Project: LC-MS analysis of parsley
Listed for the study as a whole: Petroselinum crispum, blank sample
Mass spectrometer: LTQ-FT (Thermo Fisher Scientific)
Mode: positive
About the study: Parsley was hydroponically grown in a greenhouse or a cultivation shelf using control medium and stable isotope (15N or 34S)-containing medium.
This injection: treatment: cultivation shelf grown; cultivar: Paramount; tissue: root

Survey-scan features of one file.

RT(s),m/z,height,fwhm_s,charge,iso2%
563,691.113,7.3e4,11,-,-
565,192.061,4.8e4,16,-,-
565,502.631,4.4e4,11,-,-
567,425.297,3.7e4,16,-,-
567,243.997,3.1e4,16,-,-
569,267.013,1.1e5,15,-,-
571,614.296,1.2e5,15,-,-
571,691.074,1.1e5,6,-,-
571,614.285,1.0e5,7,-,-
571,424.955,1.0e5,11,-,-
571,552.864,1.0e5,15,-,-
571,502.606,6.8e4,11,-,-
571,789.795,6.5e4,9,-,-
571,394.907,5.3e4,9,-,-
571,921.421,4.9e4,6,-,-
571,368.580,3.3e4,7,-,-
572,552.847,3.8e4,9,-,-
572,520.338,3.4e4,15,-,-
574,151.035,4.1e4,18,-,-
576,309.974,5.4e4,22,-,-
578,327.985,4.7e4,22,-,-
578,169.046,3.0e4,20,-,-
578,520.965,2.9e4,19,-,-
579,614.324,1.3e5,13,-,-
579,552.885,1.2e5,24,-,-
579,425.299,5.1e4,18,-,-
581,426.953,6.8e4,34,-,-
581,653.913,5.1e4,28,-,-
581,400.938,4.1e4,18,-,-
581,280.993,4.1e4,11,-,-
581,449.380,3.2e4,18,-,-
581,568.428,3.2e4,17,-,-
581,697.876,2.9e4,17,-,-
583,614.296,1.1e5,19,-,-
583,539.932,8.9e4,34,-,-
583,538.935,8.8e4,25,-,-
583,691.079,8.3e4,14,-,-
583,698.872,3.3e4,11,-,-
583,328.985,3.3e4,17,-,-
583,844.085,3.1e4,15,-,-
583,958.403,2.9e4,20,-,-
585,502.612,8.8e4,9,-,-
585,502.607,7.6e4,13,-,-
585,394.909,7.6e4,9,-,-
585,553.431,5.6e4,18,-,-
587,789.810,1.3e5,12,-,-
587,394.914,9.8e4,12,-,-
587,425.291,7.5e4,9,-,-
587,368.586,6.9e4,16,-,-
587,460.730,6.3e4,9,-,-
587,425.285,4.9e4,15,-,-
587,511.937,4.0e4,18,-,-
587,747.867,3.7e4,22,-,-
587,842.112,2.9e4,26,-,-
589,710.906,6.5e4,40,-,-
589,452.950,5.2e4,7,-,-
589,1126.063,4.6e4,18,-,-
589,642.878,4.3e4,13,-,-
589,631.434,4.1e4,47,-,-
589,566.928,4.1e4,26,-,-
589,611.606,4.0e4,39,-,-
589,651.915,3.7e4,11,-,-
591,767.893,5.2e4,15,-,-
591,491.609,5.1e4,13,3,-
591,1351.450,4.3e4,21,-,-
591,351.001,4.0e4,37,-,-
591,194.059,3.6e4,11,-,-
591,327.522,3.3e4,8,-,-
591,672.578,3.3e4,19,-,-
591,510.939,3.1e4,23,-,-
592,552.930,7.1e4,10,-,-
592,394.927,6.5e4,17,-,-
592,711.903,5.7e4,33,1,-
592,584.890,4.9e4,24,-,-
592,524.902,4.8e4,16,-,-
592,583.896,4.8e4,25,-,-
592,541.929,4.8e4,11,-,-
592,309.974,4.7e4,10,-,-
592,169.045,4.6e4,35,-,-
592,585.892,4.3e4,27,-,-
592,458.465,3.9e4,24,-,-
592,554.899,3.4e4,46,-,-
594,611.890,5.8e4,33,-,-
594,355.980,5.0e4,33,-,-
594,868.841,3.8e4,22,-,-
594,810.873,3.6e4,11,-,-
594,358.482,3.1e4,28,-,-
595,552.917,1.2e5,8,-,-
595,612.886,8.2e4,25,-,-
595,520.714,8.0e4,46,-,-
595,426.952,7.2e4,18,-,-
595,566.931,6.7e4,13,2,-
595,197.040,5.9e4,46,-,-
595,963.534,5.9e4,42,-,-
595,378.996,5.7e4,38,-,-
595,957.128,5.7e4,44,-,-
595,681.907,5.5e4,36,-,-
595,491.929,4.5e4,15,-,-
595,682.908,4.0e4,30,-,-
595,490.609,3.8e4,26,3,-
